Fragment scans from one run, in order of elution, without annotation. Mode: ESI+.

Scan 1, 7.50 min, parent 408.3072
Abundant (>50%) | 250.178
Less abundant (15-50%) | 121.097 164.100 177.955 178.118 181.099 183.901 197.135 206.153 224.747

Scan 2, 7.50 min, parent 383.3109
Abundant (>50%) | 383.311
Less abundant (15-50%) | 209.073 255.216 324.335
Low abundance (<15%) | 203.050 268.263

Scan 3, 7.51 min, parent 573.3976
Abundant (>50%) | 573.400
Less abundant (15-50%) | 119.091 133.099 184.882 283.253 297.058 338.106 456.089 515.272 570.923

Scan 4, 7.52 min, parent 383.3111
Abundant (>50%) | 184.889 383.314
Less abundant (15-50%) | 107.971 120.883 142.996 146.020 311.152 324.325 343.124 377.703

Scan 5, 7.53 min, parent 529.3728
Abundant (>50%) | 529.367
Less abundant (15-50%) | 122.074 135.014 136.107 140.145 158.151 169.032 238.900 267.175 348.011

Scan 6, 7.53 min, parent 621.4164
Abundant (>50%) | 621.420
Less abundant (15-50%) | 129.992 151.972 155.065 186.887 200.106 445.369 549.863 603.714 614.368

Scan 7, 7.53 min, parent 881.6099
Abundant (>50%) | 98.053 158.960 237.000 270.978 881.617
Less abundant (15-50%) | 228.962 243.935 352.806 417.907 460.140

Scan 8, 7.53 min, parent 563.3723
Abundant (>50%) | 226.951 560.438 561.390 563.371
Less abundant (15-50%) | 107.011 136.914 273.168 325.174 560.805 560.866

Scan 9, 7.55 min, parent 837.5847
Abundant (>50%) | 837.585
Less abundant (15-50%) | 105.054 228.860 253.876 282.066 283.153 311.307 362.936 461.016 742.187

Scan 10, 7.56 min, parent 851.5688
Abundant (>50%) | 137.036 156.137 243.937 294.904 354.101 355.049 808.004 851.559
Less abundant (15-50%) | 106.945 482.752

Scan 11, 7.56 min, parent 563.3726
Abundant (>50%) | 172.917 184.888 226.953 310.314 389.173 510.323 561.377 563.374
Less abundant (15-50%) | 282.285 309.266

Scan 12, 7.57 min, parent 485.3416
Abundant (>50%) | 485.346
Less abundant (15-50%) | 171.098 251.254 320.682 483.267 483.344
Low abundance (<15%) | 197.977 334.165 385.960 458.306

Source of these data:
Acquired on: maXis
Sample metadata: material: natural product library compound MLS001075552; run type: standard; method: Bruker maXis qTOF, positive ESI, C18 reversed phase LC-MS/MS
Study: NIH Natural Products Library
Accession: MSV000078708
